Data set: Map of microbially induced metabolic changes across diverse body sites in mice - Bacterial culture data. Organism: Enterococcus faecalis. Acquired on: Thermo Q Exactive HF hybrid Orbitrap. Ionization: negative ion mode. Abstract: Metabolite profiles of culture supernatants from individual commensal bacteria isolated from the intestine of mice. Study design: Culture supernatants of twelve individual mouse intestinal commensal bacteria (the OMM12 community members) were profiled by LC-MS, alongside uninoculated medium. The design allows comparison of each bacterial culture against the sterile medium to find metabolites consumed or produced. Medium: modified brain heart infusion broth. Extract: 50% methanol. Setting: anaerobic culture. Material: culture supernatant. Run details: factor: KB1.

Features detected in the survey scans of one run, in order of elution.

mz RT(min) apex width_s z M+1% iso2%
688.326 8.11 1.1e4 3 - - -
327.166 8.11 1.0e4 3 - - -
264.109 8.12 9.4e4 3 1 14 -
605.289 8.12 2.7e4 3 - - -
349.160 8.12 1.9e4 11 - - -
473.223 8.12 1.8e4 4 - - -
320.127 8.12 1.4e4 4 - - -
515.177 8.12 1.1e4 3 - - -
585.314 8.12 1.1e4 3 - - -
330.165 8.13 8.1e4 4 1 15 -
237.087 8.13 7.6e4 3 1 12 -
174.076 8.13 4.4e4 2 - - -
359.192 8.13 2.1e4 4 - - -
308.124 8.13 1.7e4 4 - - -
293.113 8.14 5.5e4 3 1 16 -
360.187 8.14 5.0e4 3 - - -
505.195 8.14 4.3e4 3 - - -
435.198 8.14 3.8e4 3 - - -
406.192 8.14 3.5e4 3 1 18 -
198.049 8.14 3.5e4 3 - - -
326.132 8.14 3.0e4 5 - - -
277.085 8.14 2.8e4 3 - - -
416.213 8.14 2.0e4 3 - - -
242.125 8.14 1.9e4 3 - - -
403.164 8.14 1.8e4 4 - - -
704.357 8.14 1.7e4 3 - - -
403.218 8.14 1.1e4 6 - - -
312.116 8.16 5.6e4 4 1 12 -
346.160 8.16 5.3e4 3 1 16 -
373.171 8.16 3.9e4 4 - - -
309.108 8.16 3.2e4 2 - - -
191.049 8.16 1.6e4 3 - - -
642.287 8.16 1.6e4 5 - - -
575.302 8.17 1.1e5 2 - - -
329.182 8.17 6.7e4 4 - - -
306.093 8.17 6.0e4 32 1 12 -
187.108 8.17 5.2e4 4 - - -
267.097 8.17 3.9e4 2 1 10 -
84.990 8.17 3.4e4 11 - - -
343.169 8.17 3.4e4 9 - - -
146.923 8.17 3.2e4 30 - - -
360.176 8.17 2.1e4 3 - - -
388.171 8.17 1.4e4 4 - - -
300.191 8.17 1.1e4 4 - - -
477.281 8.17 1.1e4 5 - - -
102.948 8.18 6.0e4 5 - - -
172.022 8.18 4.5e4 3 - - -
187.941 8.18 4.3e4 5 - - -
258.915 8.18 2.8e4 5 - - -
348.122 8.18 2.4e4 3 - - -
74.024 8.18 2.2e4 4 - - -
421.181 8.18 1.6e4 5 - - -
457.228 8.18 1.3e4 6 - - -
349.865 8.18 1.2e4 5 - - -
92.920 8.18 1.1e4 2 - - -
114.019 8.20 5.8e4 4 - - -
187.072 8.20 2.2e4 3 - - -
341.107 8.20 1.5e4 13 - - -
95.025 8.20 1.1e4 3 - - -
231.097 8.21 1.1e5 3 - - -
113.035 8.21 1.0e5 4 - - -
315.166 8.21 1.0e5 5 1 15 -
355.197 8.21 4.6e4 6 1 17 -
145.061 8.21 4.3e4 3 - - -
230.113 8.21 4.0e4 3 - - -
374.155 8.21 3.4e4 4 - - -
575.337 8.21 3.2e4 3 - - -
375.187 8.21 2.2e4 6 - - -
273.108 8.21 1.9e4 3 - - -
372.137 8.21 1.4e4 5 - - -
248.904 8.21 1.3e4 34 - - -
267.020 8.21 1.2e4 3 - - -
445.228 8.21 1.2e4 2 - - -
241.079 8.22 7.1e4 3 - - -
256.129 8.22 6.7e4 3 - - -
271.090 8.22 4.8e4 3 - - -
379.170 8.22 2.0e4 5 1 16 -
435.186 8.22 1.8e4 5 1 20 -
560.237 8.22 1.8e4 3 - - -
494.221 8.22 1.4e4 4 - - -
182.056 8.22 1.4e4 2 - - -
412.218 8.23 1.1e5 6 1 19 5
302.134 8.23 3.8e4 5 1 13 -
704.306 8.23 2.9e4 4 1 38 -
576.268 8.23 2.1e4 3 - - -
594.250 8.23 2.0e4 3 - - -
277.121 8.23 1.1e4 4 - - -
389.202 8.23 1.1e4 5 - - -
308.124 8.25 3.2e4 3 - - -
181.071 8.25 2.0e4 7 - - -
642.321 8.25 1.2e4 4 1 28 -
687.417 8.25 1.0e4 4 - - -
388.171 8.26 1.0e5 3 - - -
318.165 8.26 7.0e4 3 - - -
257.074 8.26 1.6e4 4 - - -
372.187 8.26 1.4e4 4 - - -
502.773 8.26 1.3e4 3 - - -
740.321 8.26 1.2e4 4 - - -
477.281 8.27 3.1e4 4 1 23 -
171.077 8.27 2.6e4 4 - - -
358.172 8.27 1.1e4 4 - - -
126.880 8.28 9.9e4 5 - - -
230.113 8.28 8.5e4 3 - - -
663.297 8.28 8.4e4 3 1 30 -
134.864 8.28 7.8e4 6 - - -
102.948 8.28 6.6e4 15 - - -
484.239 8.28 6.5e4 4 1 24 -
134.865 8.28 4.9e4 6 - - -
323.027 8.28 4.6e4 4 - - -
332.145 8.28 4.4e4 5 1 15 -
380.229 8.28 3.6e4 7 1 20 -
136.862 8.28 3.1e4 7 - - -
569.292 8.28 3.0e4 3 - - -
299.918 8.28 1.7e4 9 - - -
300.119 8.28 1.6e4 3 - - -
167.996 8.28 1.4e4 3 - - -
510.216 8.28 1.2e4 4 - - -
626.295 8.30 8.7e4 2 1 27 -
511.265 8.30 2.8e4 3 - - -
296.064 8.30 2.3e4 16 - - -
573.265 8.30 1.8e4 7 1 32 -
189.931 8.30 1.6e4 42 - - -
517.213 8.30 1.1e4 4 - - -
559.271 8.31 6.0e4 3 - - -
500.234 8.31 2.1e4 3 - - -
470.223 8.31 1.8e4 4 - - -
406.181 8.31 1.5e4 4 - - -
399.271 8.31 1.0e4 4 - - -
187.941 8.32 1.0e5 4 - - -
315.080 8.32 8.5e4 2 - - -
290.134 8.32 7.8e4 3 - - -
245.970 8.32 7.0e4 2 - - -
346.160 8.32 6.5e4 3 - - -
301.150 8.32 5.4e4 3 - - -
236.014 8.32 4.7e4 4 - - -
232.931 8.32 4.5e4 5 1 13 -
514.249 8.32 3.9e4 3 - - -
373.171 8.32 3.6e4 4 1 16 -
560.255 8.32 3.3e4 3 - - -
147.042 8.32 3.1e4 2 - - -
300.155 8.32 3.1e4 4 1 15 -
165.018 8.32 3.0e4 3 - - -
171.910 8.32 2.3e4 2 - - -
229.936 8.32 2.3e4 4 - - -
61.988 8.32 2.2e4 23 - - -
84.009 8.32 2.1e4 7 - - -
340.197 8.32 1.8e4 4 - - -
566.256 8.32 1.6e4 3 - - -
431.150 8.32 1.5e4 3 - - -
645.308 8.32 1.4e4 4 - - -
405.197 8.32 1.4e4 4 - - -
361.171 8.32 1.2e4 5 - - -
259.129 8.32 1.2e4 3 - - -
129.019 8.32 1.2e4 3 - - -
417.197 8.32 1.1e4 4 - - -
543.276 8.33 9.5e4 3 - - -
685.316 8.33 8.0e4 3 2 69 -
245.042 8.33 6.8e4 3 - - -
188.103 8.33 3.2e4 2 - - -
390.869 8.33 2.9e4 9 1 23 -
371.192 8.33 2.1e4 4 - - -
501.229 8.33 1.7e4 2 - - -
317.019 8.33 1.4e4 9 - - -
443.213 8.33 1.2e4 4 - - -
405.249 8.33 1.2e4 3 - - -
475.202 8.35 6.4e4 3 - - -
213.048 8.35 3.5e4 3 - - -
331.161 8.35 3.4e4 4 - - -
476.234 8.35 3.2e4 2 - - -
502.213 8.35 2.2e4 3 - - -
287.135 8.35 2.2e4 4 - - -
202.082 8.35 1.9e4 2 - - -
371.265 8.36 4.7e4 6 1 20 -
604.245 8.36 4.3e4 3 - - -
428.213 8.36 4.2e4 4 - - -
431.176 8.36 1.8e4 4 - - -
413.164 8.36 1.4e4 6 - - -
444.208 8.36 1.1e4 5 - - -
157.011 8.37 4.3e4 7 - - -
100.926 8.37 3.3e4 4 - - -
573.250 8.37 1.6e4 3 - - -
131.082 8.38 1.0e5 3 - - -
304.033 8.38 7.6e4 3 - - -
252.145 8.38 6.2e4 3 - - -
618.260 8.38 2.9e4 2 - - -
628.307 8.38 1.8e4 5 1 37 -
613.264 8.38 1.5e4 4 - - -
374.155 8.38 1.3e4 4 - - -
131.046 8.40 8.5e4 3 - - -
243.059 8.40 6.4e4 3 - - -
232.093 8.40 4.0e4 2 - - -
306.093 8.40 3.5e4 8 - - -
385.255 8.40 2.8e4 3 1 15 -
323.027 8.40 1.6e4 4 - - -
335.132 8.40 1.6e4 3 - - -
463.266 8.40 1.4e4 5 - - -
288.119 8.40 1.3e4 3 - - -
302.134 8.40 1.0e4 5 - - -
617.310 8.41 1.0e5 5 1 30 5
100.926 8.41 5.0e4 5 1 7 -
